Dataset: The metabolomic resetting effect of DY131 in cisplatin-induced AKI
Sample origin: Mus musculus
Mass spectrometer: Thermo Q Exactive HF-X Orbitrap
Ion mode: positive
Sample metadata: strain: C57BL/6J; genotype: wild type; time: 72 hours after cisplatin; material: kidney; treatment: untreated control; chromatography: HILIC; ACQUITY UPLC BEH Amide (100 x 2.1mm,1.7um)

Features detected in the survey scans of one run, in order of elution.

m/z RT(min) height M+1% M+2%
79.0 11.14 7.3e3 - -
219.2 11.14 6.4e3 - -
220.2 11.17 8.7e3 - -
685.2 11.17 7.3e3 - -
226.2 11.18 1.3e5 - -
213.2 11.18 1.8e4 - -
432.2 11.18 1.1e4 - -
768.6 11.20 1.0e4 - -
124.1 11.22 7.5e4 - -
233.9 11.22 8.8e3 - -
208.2 11.23 2.1e5 - -
113.1 11.23 7.9e4 - -
182.1 11.23 3.5e4 - -
197.1 11.23 1.2e4 - -
260.2 11.23 7.4e3 - -
782.6 11.25 2.1e4 - -
187.1 11.26 5.8e4 - -
329.2 11.26 8.3e3 - -
203.0 11.26 7.7e3 - -
223.1 11.26 7.6e3 - -
324.1 11.26 6.9e3 - -
75.1 11.26 6.2e3 - -
198.1 11.28 1.2e4 - -
137.0 11.30 2.0e5 - -
288.3 11.30 1.9e5 21 -
226.2 11.30 1.4e5 - -
167.2 11.30 8.5e4 - -
807.6 11.30 2.2e4 - -
200.1 11.30 1.6e4 - -
359.1 11.30 1.2e4 - -
783.6 11.31 9.3e3 - -
223.1 11.31 9.0e3 - -
151.1 11.33 2.4e4 - -
257.3 11.33 1.5e4 - -
208.2 11.34 2.0e5 - -
243.1 11.34 5.0e4 - -
177.1 11.34 2.2e4 - -
197.1 11.34 1.5e4 - -
196.2 11.34 9.3e3 - -
113.1 11.36 8.1e4 - -
85.1 11.36 3.0e4 - -
221.1 11.36 6.1e3 - -
169.1 11.37 2.2e5 - -
194.2 11.37 1.3e5 - -
310.2 11.37 6.8e4 - -
806.6 11.37 3.8e4 - -
179.1 11.37 2.7e4 - -
213.2 11.37 2.0e4 - -
538.2 11.37 8.5e3 - -
307.1 11.37 7.0e3 - -
182.1 11.39 3.4e4 - -
760.6 11.39 1.2e4 - -
365.1 11.39 6.3e3 - -
200.1 11.41 1.4e4 - -
734.6 11.41 1.0e4 - -
196.2 11.41 7.5e3 - -
198.2 11.42 1.3e4 - -
323.2 11.42 1.0e4 - -
298.1 11.42 7.8e3 - -
251.1 11.42 7.5e3 - -
260.2 11.44 9.4e3 - -
759.6 11.44 7.9e3 - -
190.1 11.44 6.7e3 - -
433.3 11.44 5.9e3 - -
256.3 11.45 7.2e4 - -
148.0 11.45 1.5e4 - -
206.1 11.45 1.3e4 - -
241.1 11.45 1.2e4 - -
233.9 11.45 8.2e3 - -
208.2 11.47 2.1e5 - -
338.1 11.47 1.1e4 - -
236.1 11.48 2.4e4 - -
216.1 11.48 8.9e3 - -
251.2 11.48 7.0e3 - -
295.1 11.48 6.9e3 - -
137.0 11.50 1.9e5 - -
226.2 11.50 1.2e5 - -
95.1 11.50 4.8e4 - -
184.1 11.50 1.2e4 - -
304.1 11.52 7.3e3 - -
187.1 11.53 5.6e4 - -
236.1 11.53 3.0e4 - -
213.2 11.53 2.1e4 - -
758.6 11.53 1.9e4 - -
292.2 11.53 7.5e3 - -
189.1 11.53 5.3e3 - -
208.2 11.55 2.1e5 - -
288.3 11.55 1.9e5 - -
124.1 11.55 8.0e4 - -
85.1 11.55 2.9e4 - -
198.2 11.55 1.7e4 - -
354.3 11.55 7.4e3 - -
137.0 11.56 1.9e5 - -
177.1 11.56 1.9e4 - -
200.1 11.56 1.6e4 - -
253.1 11.58 2.3e4 - -
703.6 11.61 7.2e3 - -
113.1 11.63 8.1e4 - -
194.2 11.64 1.2e5 - -
226.2 11.64 1.1e5 - -
